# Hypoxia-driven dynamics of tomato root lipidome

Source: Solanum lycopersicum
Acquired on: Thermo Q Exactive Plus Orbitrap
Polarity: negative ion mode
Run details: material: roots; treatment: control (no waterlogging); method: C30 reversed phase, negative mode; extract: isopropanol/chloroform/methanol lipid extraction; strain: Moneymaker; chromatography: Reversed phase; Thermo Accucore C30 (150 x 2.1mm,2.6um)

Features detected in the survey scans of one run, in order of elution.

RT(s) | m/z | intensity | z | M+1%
1355 | 113.9875 | 4.3e5 | - | -
1356 | 712.6467 | 2.9e5 | 1 | 46
1356 | 637.5570 | 9.3e4 | 1 | 50
1357 | 113.9249 | 2.9e5 | - | -
1357 | 142.9278 | 1.9e5 | - | -
1357 | 780.6340 | 1.0e5 | 1 | 46
1360 | 156.9800 | 4.9e5 | - | -
1360 | 112.9808 | 1.3e5 | - | -
1361 | 433.3688 | 1.1e5 | 1 | 36
1362 | 113.9249 | 4.2e5 | - | -
1362 | 134.8934 | 3.6e5 | - | -
1362 | 134.9206 | 1.1e5 | - | -
1363 | 142.9278 | 3.3e5 | - | -
1363 | 112.9804 | 1.8e5 | - | -
1363 | 112.9466 | 1.2e5 | - | -
1363 | 115.9149 | 6.8e4 | - | -
1364 | 113.0229 | 2.4e5 | - | -
1364 | 158.9813 | 7.4e4 | - | -
1364 | 115.9592 | 7.3e4 | - | -
1364 | 113.9876 | 6.0e5 | - | -
1364 | 149.9358 | 5.7e5 | - | -
1364 | 792.6341 | 4.2e5 | 1 | 49
1364 | 134.8934 | 4.0e5 | - | -
1364 | 101.9323 | 3.0e5 | 1 | 7
1364 | 117.9177 | 2.9e5 | - | -
1364 | 838.6239 | 2.6e5 | 1 | 65
1364 | 112.9802 | 1.7e5 | - | -
1364 | 158.9898 | 1.1e5 | - | -
1364 | 159.0387 | 7.1e4 | - | -
1365 | 871.6673 | 9.2e4 | - | -
1368 | 100.9245 | 2.2e5 | - | -
1368 | 118.9352 | 1.0e5 | - | -
1369 | 113.0229 | 2.1e5 | - | -
1369 | 144.9162 | 6.9e4 | - | -
1370 | 121.0282 | 1.5e5 | 1 | 10
1370 | 160.8916 | 8.8e4 | - | -
1371 | 134.9206 | 1.1e5 | - | -
1371 | 188.8871 | 7.3e4 | - | -
1371 | 115.9228 | 6.9e4 | - | -
1372 | 113.9249 | 5.3e5 | - | -
1372 | 190.8876 | 1.1e5 | - | -
1372 | 294.9504 | 8.8e4 | - | -
1372 | 845.6519 | 6.6e4 | 1 | 58
1373 | 134.8934 | 5.3e5 | - | -
1373 | 142.9279 | 4.7e5 | - | -
1373 | 222.8778 | 3.6e5 | - | -
1373 | 189.9204 | 3.2e5 | - | -
1373 | 160.9174 | 3.0e5 | - | -
1373 | 220.8771 | 2.4e5 | - | -
1373 | 130.9278 | 2.2e5 | - | -
1373 | 216.8792 | 2.0e5 | - | -
1373 | 112.9805 | 1.8e5 | - | -
1373 | 224.8799 | 1.6e5 | - | -
1373 | 145.9301 | 1.5e5 | - | -
1373 | 218.8775 | 1.3e5 | - | -
1373 | 160.9345 | 6.7e4 | - | -
1374 | 156.9800 | 5.9e5 | 1 | 5
1374 | 258.9008 | 5.7e5 | - | -
1374 | 113.9876 | 5.5e5 | - | -
1374 | 133.9224 | 4.4e5 | 1 | 12
1374 | 101.9323 | 3.5e5 | - | -
1374 | 114.9327 | 3.3e5 | - | -
1374 | 100.9245 | 2.8e5 | - | -
1374 | 213.9102 | 2.4e5 | 1 | 14
1374 | 219.8782 | 2.3e5 | - | -
1374 | 200.8583 | 2.3e5 | - | -
1374 | 112.9804 | 1.8e5 | - | -
1374 | 112.9450 | 1.8e5 | - | -
1374 | 131.9144 | 1.7e5 | 1 | 13
1374 | 136.8905 | 1.6e5 | - | -
1374 | 259.9007 | 1.5e5 | - | -
1374 | 221.8784 | 1.4e5 | - | -
1374 | 134.9206 | 1.2e5 | - | -
1374 | 336.8558 | 1.1e5 | 1 | 16
1374 | 197.9625 | 8.8e4 | - | -
1374 | 184.8890 | 8.5e4 | - | -
1374 | 112.9895 | 7.6e4 | - | -
1374 | 334.8548 | 7.5e4 | - | -
1374 | 160.9901 | 7.1e4 | - | -
1374 | 119.9230 | 6.8e4 | - | -
1375 | 118.9228 | 4.7e5 | - | -
1375 | 342.8551 | 1.0e5 | - | -
1375 | 102.9305 | 9.6e4 | - | -
1375 | 100.9447 | 9.2e4 | - | -
1375 | 341.8574 | 8.8e4 | - | -
1375 | 214.9088 | 7.8e4 | - | -
1375 | 187.8881 | 7.2e4 | - | -
1375 | 333.8561 | 6.8e4 | - | -
1375 | 188.8872 | 6.7e4 | - | -
1375 | 135.8936 | 6.6e4 | - | -
1375 | 159.8929 | 8.2e4 | - | -
1375 | 330.8570 | 6.8e4 | - | -
1376 | 210.9159 | 1.5e5 | - | -
1376 | 271.0161 | 1.4e5 | - | -
1376 | 162.8924 | 1.3e5 | - | -
1376 | 180.9724 | 8.9e4 | - | -
1376 | 101.9227 | 7.5e4 | - | -
1376 | 814.6335 | 6.9e4 | 1 | 47
1377 | 112.9875 | 1.3e5 | - | -
1377 | 822.6447 | 8.9e4 | 1 | 53
1377 | 754.6572 | 1.9e5 | 1 | 53
1380 | 248.9604 | 2.4e5 | 1 | 6
1380 | 928.7018 | 1.9e5 | 1 | 59
1381 | 112.9459 | 1.5e5 | - | -
1381 | 763.6038 | 9.3e4 | 1 | 57
1381 | 599.5411 | 6.9e4 | 1 | 50
1383 | 116.9197 | 3.1e5 | - | -
1384 | 146.9223 | 2.0e5 | - | -
1384 | 113.0230 | 1.5e5 | - | -
1386 | 100.9322 | 2.5e5 | - | -
1386 | 113.0230 | 1.3e5 | - | -
1388 | 113.9875 | 2.8e5 | - | -
1389 | 845.6517 | 6.1e5 | 1 | 55
1390 | 113.0232 | 1.1e5 | - | -
1390 | 840.6477 | 1.4e5 | 1 | 53
1393 | 113.0226 | 1.4e5 | - | -
1393 | 983.7326 | 9.2e4 | - | -
1393 | 113.9875 | 3.6e5 | - | -
1395 | 991.7461 | 7.2e4 | 1 | 68
1396 | 113.9249 | 1.5e5 | - | -
1396 | 112.9800 | 1.4e5 | - | -
1397 | 117.9350 | 4.6e5 | - | -
1397 | 726.6624 | 1.5e5 | 1 | 53
1399 | 113.9876 | 5.2e5 | - | -
1399 | 113.0225 | 2.0e5 | - | -
1399 | 794.6498 | 7.3e4 | 1 | 41
1399 | 852.6486 | 2.5e5 | 1 | 44
1399 | 100.9245 | 1.5e5 | - | -
1400 | 113.9249 | 3.4e5 | - | -
1401 | 134.8934 | 3.3e5 | - | -
1401 | 113.0230 | 2.5e5 | - | -
1401 | 121.0282 | 1.4e5 | - | -
1401 | 115.9236 | 6.6e4 | - | -
1402 | 190.8876 | 1.0e5 | - | -
1402 | 136.8904 | 1.0e5 | - | -
1403 | 142.9278 | 3.2e5 | - | -
1403 | 663.5727 | 2.1e5 | 1 | 50
1403 | 131.9144 | 1.5e5 | 1 | 13
1403 | 333.8561 | 7.0e4 | - | -
1404 | 114.9327 | 2.7e5 | - | -
1404 | 219.8782 | 2.1e5 | - | -
1404 | 112.9803 | 2.0e5 | - | -
1404 | 112.9447 | 2.0e5 | - | -
1404 | 134.9206 | 9.3e4 | - | -
1404 | 112.9895 | 9.2e4 | - | -
1404 | 187.8881 | 7.7e4 | - | -
1404 | 158.9677 | 6.7e4 | - | -
1404 | 113.9249 | 4.1e5 | - | -
1404 | 133.9224 | 3.3e5 | 1 | 11
1404 | 220.8771 | 2.3e5 | - | -
1404 | 200.8583 | 1.7e5 | - | -
1404 | 738.6625 | 1.3e5 | 1 | 47
1404 | 224.8799 | 1.3e5 | - | -
1404 | 221.8784 | 1.2e5 | - | -
1404 | 197.9625 | 1.2e5 | - | -
1404 | 162.8924 | 1.1e5 | - | -
1404 | 148.9177 | 1.0e5 | - | -
1404 | 259.9007 | 9.3e4 | - | -
1404 | 160.8916 | 7.9e4 | - | -
1405 | 117.9350 | 6.5e5 | - | -
1405 | 113.9876 | 6.4e5 | - | -
1405 | 258.9008 | 4.7e5 | - | -
1405 | 222.8778 | 3.3e5 | - | -
1405 | 142.9279 | 3.2e5 | - | -
1405 | 101.9323 | 2.3e5 | 1 | 10
1405 | 216.8792 | 2.2e5 | - | -
1405 | 160.9174 | 2.1e5 | - | -
1405 | 248.9604 | 1.9e5 | - | -
1405 | 130.9278 | 1.6e5 | - | -
1405 | 916.7019 | 1.5e5 | 1 | 60
1405 | 218.8775 | 1.4e5 | - | -
1405 | 271.0161 | 1.2e5 | - | -
1406 | 149.9358 | 5.6e5 | - | -
1406 | 156.9800 | 5.1e5 | 1 | 4
1406 | 189.9204 | 2.5e5 | - | -
1406 | 112.9804 | 2.2e5 | - | -
1406 | 145.9301 | 1.3e5 | - | -
1406 | 294.9504 | 1.1e5 | - | -
1406 | 336.8558 | 9.9e4 | - | -
1406 | 156.8939 | 8.6e4 | - | -
1406 | 334.8548 | 8.4e4 | - | -
1406 | 184.8890 | 7.1e4 | 1 | 17
1409 | 112.9460 | 1.9e5 | - | -
1409 | 117.9350 | 3.8e5 | - | -
1411 | 146.9224 | 2.0e5 | - | -
1411 | 112.9802 | 1.6e5 | - | -
1411 | 212.8491 | 6.7e4 | - | -
1415 | 113.9875 | 5.7e5 | - | -
1418 | 160.9728 | 2.9e5 | - | -
1418 | 112.9804 | 1.8e5 | - | -
1419 | 134.8934 | 2.9e5 | - | -
1419 | 138.0185 | 1.4e5 | - | -
1420 | 197.9625 | 8.0e4 | - | -
1421 | 117.9350 | 6.6e5 | - | -
1421 | 146.9221 | 2.0e5 | - | -
1421 | 112.9806 | 1.5e5 | - | -
1421 | 210.9159 | 9.8e4 | - | -
1421 | 294.9503 | 8.2e4 | - | -
1422 | 113.9249 | 3.8e5 | - | -
1422 | 134.8936 | 3.5e5 | - | -
1422 | 117.9177 | 2.3e5 | - | -
1422 | 248.9603 | 2.2e5 | 1 | 7
1422 | 114.9327 | 2.2e5 | - | -
1422 | 213.9102 | 2.1e5 | 1 | 16
1422 | 271.0161 | 1.4e5 | 1 | 7
1422 | 433.3688 | 1.1e5 | - | -
1422 | 317.0059 | 6.6e4 | - | -
1424 | 997.7480 | 8.2e4 | 1 | 71
1424 | 113.0234 | 1.6e5 | - | -
1425 | 112.9458 | 1.6e5 | - | -
1425 | 852.6396 | 9.2e4 | 1 | 55
1426 | 112.9804 | 9.1e4 | - | -
1428 | 738.6623 | 2.8e5 | 1 | 50
1430 | 871.6672 | 5.0e5 | 1 | 62
1430 | 146.9224 | 2.2e5 | - | -
1433 | 113.0227 | 1.6e5 | - | -
1434 | 113.9875 | 4.2e5 | - | -
1435 | 828.6494 | 2.7e5 | 1 | 52
1435 | 134.8934 | 2.0e5 | - | -
1435 | 113.9249 | 1.9e5 | - | -
1435 | 112.9800 | 1.4e5 | - | -
1437 | 116.9195 | 6.7e5 | 1 | 7
1438 | 117.9350 | 4.9e5 | - | -
1438 | 613.5568 | 3.1e5 | 1 | 42
1438 | 100.9245 | 1.5e5 | - | -
1439 | 248.9603 | 4.6e5 | 1 | 5
1439 | 271.0161 | 2.2e5 | - | -
1439 | 112.9460 | 2.0e5 | - | -
1439 | 228.9054 | 1.6e5 | - | -
1440 | 942.7172 | 2.2e5 | 1 | 60
1440 | 113.9875 | 6.3e5 | - | -
1440 | 180.9723 | 1.0e5 | - | -
1441 | 113.0229 | 2.2e5 | - | -
1442 | 112.9802 | 1.9e5 | - | -
1442 | 112.9874 | 1.6e5 | - | -
1442 | 117.9350 | 5.7e5 | - | -
1443 | 184.8890 | 6.8e4 | - | -
1443 | 113.9875 | 6.6e5 | - | -
1443 | 219.8782 | 2.1e5 | - | -
1443 | 210.9159 | 1.3e5 | - | -
1443 | 294.9503 | 1.2e5 | - | -
1443 | 341.8574 | 1.0e5 | - | -
1443 | 280.8983 | 8.3e4 | - | -
1443 | 134.9205 | 7.9e4 | - | -
1444 | 156.8938 | 7.3e4 | - | -
1445 | 158.9897 | 7.8e4 | - | -
1445 | 113.9249 | 4.0e5 | - | -
1445 | 138.0185 | 1.3e5 | - | -
1445 | 145.9301 | 1.1e5 | - | -
1445 | 162.8924 | 1.1e5 | - | -
1445 | 190.8876 | 9.7e4 | - | -
1446 | 117.9350 | 6.6e5 | - | -
1446 | 149.9358 | 6.1e5 | 1 | 3
1446 | 117.9273 | 5.6e5 | - | -
1446 | 118.9228 | 3.4e5 | - | -
1446 | 133.9224 | 3.2e5 | 1 | 11
1446 | 142.9278 | 3.0e5 | - | -
1446 | 114.9327 | 2.8e5 | - | -
1446 | 117.9177 | 2.4e5 | - | -
1446 | 220.8770 | 2.3e5 | - | -
1446 | 213.9102 | 2.3e5 | - | -
1446 | 160.9173 | 2.3e5 | - | -
1446 | 216.8791 | 2.0e5 | - | -
1446 | 221.8784 | 1.3e5 | - | -
1446 | 224.8799 | 1.3e5 | - | -
1446 | 218.8774 | 1.2e5 | - | -
1446 | 342.8550 | 1.1e5 | - | -
1446 | 160.8916 | 9.9e4 | - | -
1446 | 188.8871 | 7.2e4 | - | -
1446 | 159.8929 | 6.8e4 | - | -
1447 | 258.9008 | 4.0e5 | - | -
1447 | 222.8778 | 3.2e5 | - | -
1447 | 189.9204 | 2.5e5 | - | -
1447 | 101.9323 | 2.4e5 | - | -
1447 | 112.9452 | 2.0e5 | - | -
1447 | 200.8582 | 1.7e5 | - | -
1447 | 130.9277 | 1.3e5 | - | -
1447 | 290.8657 | 8.5e4 | - | -
1447 | 227.9815 | 8.4e4 | - | -
1447 | 334.8547 | 8.2e4 | - | -
1447 | 118.9352 | 7.5e4 | - | -
1447 | 127.0387 | 6.7e4 | - | -
1450 | 147.9201 | 1.3e5 | - | -
1450 | 336.8557 | 1.1e5 | - | -
1450 | 187.8880 | 6.8e4 | - | -
1451 | 100.9245 | 2.0e5 | - | -
1451 | 131.9144 | 1.3e5 | - | -
1451 | 134.9205 | 8.4e4 | - | -
1451 | 333.8560 | 7.2e4 | - | -
1452 | 134.8934 | 4.2e5 | - | -
1452 | 136.8904 | 1.3e5 | - | -
1452 | 259.9007 | 9.3e4 | - | -
1452 | 117.9350 | 5.9e5 | - | -
1452 | 156.9800 | 4.3e5 | - | -
1452 | 160.9728 | 2.6e5 | - | -
1452 | 159.9778 | 3.0e5 | - | -
1452 | 112.9462 | 2.0e5 | - | -
1452 | 197.9625 | 1.4e5 | - | -
1452 | 235.0847 | 1.1e5 | - | -
1452 | 433.3688 | 1.1e5 | - | -
1452 | 160.9782 | 9.7e4 | - | -
1453 | 113.0228 | 2.2e5 | - | -
1453 | 194.9292 | 7.8e4 | - | -
1454 | 116.9198 | 6.8e5 | - | -
1454 | 112.9450 | 1.8e5 | - | -
1455 | 113.9875 | 5.8e5 | - | -
1455 | 114.9327 | 1.8e5 | - | -
1456 | 116.9197 | 5.8e5 | - | -
1456 | 112.9458 | 2.0e5 | - | -
1457 | 112.9805 | 1.9e5 | - | -
1457 | 112.9806 | 1.7e5 | - | -
1457 | 158.9897 | 7.6e4 | - | -
1458 | 113.0229 | 2.3e5 | - | -
1460 | 752.6776 | 1.4e5 | 1 | 49
1461 | 886.6863 | 3.6e5 | - | -
1463 | 885.6829 | 5.8e5 | - | -
1463 | 116.9198 | 1.8e5 | - | -
1463 | 887.6895 | 1.2e5 | - | -
1463 | 873.6829 | 6.7e5 | 1 | 57
1463 | 112.9463 | 1.0e5 | - | -
1463 | 113.0239 | 9.4e4 | - | -
1466 | 113.0223 | 1.4e5 | - | -
1467 | 859.6673 | 2.3e5 | 1 | 54
1467 | 146.9224 | 2.1e5 | - | -
1467 | 113.9875 | 4.7e5 | - | -
1468 | 112.9451 | 2.1e5 | - | -
1468 | 112.9809 | 1.5e5 | - | -
1469 | 158.9897 | 7.0e4 | - | -
1470 | 116.9195 | 6.4e5 | - | -
1471 | 113.9875 | 6.4e5 | - | -
1471 | 112.9808 | 1.7e5 | - | -
1473 | 740.6778 | 8.5e4 | 1 | 67
1474 | 113.9249 | 3.2e5 | - | -
1474 | 112.9800 | 1.7e5 | - | -
1475 | 160.9782 | 8.5e4 | - | -
1476 | 258.9008 | 4.1e5 | - | -
1476 | 142.9278 | 2.4e5 | - | -
1476 | 146.9222 | 1.7e5 | - | -
1476 | 200.8582 | 1.7e5 | - | -
1477 | 116.9197 | 6.2e5 | - | -
1477 | 112.9464 | 1.5e5 | - | -
1477 | 239.0595 | 9.8e4 | - | -
1478 | 227.9815 | 9.6e4 | - | -
1479 | 112.9800 | 2.1e5 | - | -
1480 | 145.9301 | 9.2e4 | - | -
1480 | 149.9358 | 5.7e5 | - | -
1480 | 174.9552 | 3.1e5 | - | -
1480 | 146.9224 | 2.2e5 | - | -
1481 | 113.0227 | 2.8e5 | - | -
1482 | 134.8934 | 5.4e5 | - | -
1482 | 103.0386 | 1.4e5 | - | -
1482 | 158.9897 | 9.6e4 | - | -
1482 | 159.8929 | 7.2e4 | - | -
1482 | 156.8938 | 6.8e4 | - | -
1483 | 627.5725 | 2.3e5 | 1 | 47
1483 | 160.9728 | 2.3e5 | - | -
1484 | 113.9875 | 6.6e5 | - | -
1484 | 142.9278 | 2.4e5 | - | -
1484 | 131.9144 | 1.1e5 | 1 | 12
1485 | 113.0234 | 2.4e5 | - | -
1485 | 112.9803 | 2.1e5 | - | -
1485 | 118.9352 | 7.3e4 | - | -
1486 | 160.8916 | 6.9e4 | - | -
1487 | 112.9457 | 2.2e5 | - | -
1487 | 113.0216 | 6.9e4 | - | -
1487 | 117.9350 | 5.8e5 | - | -
1487 | 145.9225 | 5.6e5 | - | -
1487 | 118.9228 | 2.8e5 | - | -
1487 | 213.9102 | 2.3e5 | 1 | 12
1487 | 112.9805 | 2.0e5 | - | -
1487 | 130.9278 | 1.3e5 | - | -
1487 | 214.9088 | 7.2e4 | - | -
1488 | 114.9327 | 2.2e5 | - | -
1488 | 101.9323 | 1.9e5 | - | -
1488 | 189.9204 | 1.8e5 | - | -
1488 | 114.9885 | 1.7e5 | - | -
1488 | 113.9875 | 6.6e5 | - | -
1488 | 133.9224 | 2.6e5 | - | -
1488 | 236.0827 | 1.0e5 | - | -
1488 | 317.0060 | 6.9e4 | - | -
1489 | 113.9249 | 3.4e5 | - | -
1489 | 160.9782 | 8.2e4 | - | -
1490 | 112.9808 | 1.7e5 | - | -
1490 | 137.0232 | 8.8e4 | - | -
1493 | 885.6831 | 2.5e5 | 1 | 63
1494 | 112.9462 | 2.0e5 | - | -
1494 | 873.6828 | 9.7e4 | 1 | 56
1494 | 197.9625 | 1.9e5 | - | -
1495 | 294.9504 | 1.6e5 | - | -
1497 | 248.9604 | 6.1e5 | 1 | 5
1498 | 134.8935 | 3.8e5 | - | -
1498 | 271.0161 | 3.1e5 | - | -
1498 | 113.9249 | 2.8e5 | - | -
1498 | 113.0227 | 2.5e5 | - | -
1498 | 228.9055 | 1.4e5 | - | -
1498 | 280.8984 | 1.2e5 | - | -
1498 | 210.9159 | 1.2e5 | - | -
1498 | 333.8560 | 8.4e4 | - | -
1498 | 290.8658 | 8.3e4 | - | -
1498 | 334.8548 | 8.1e4 | - | -
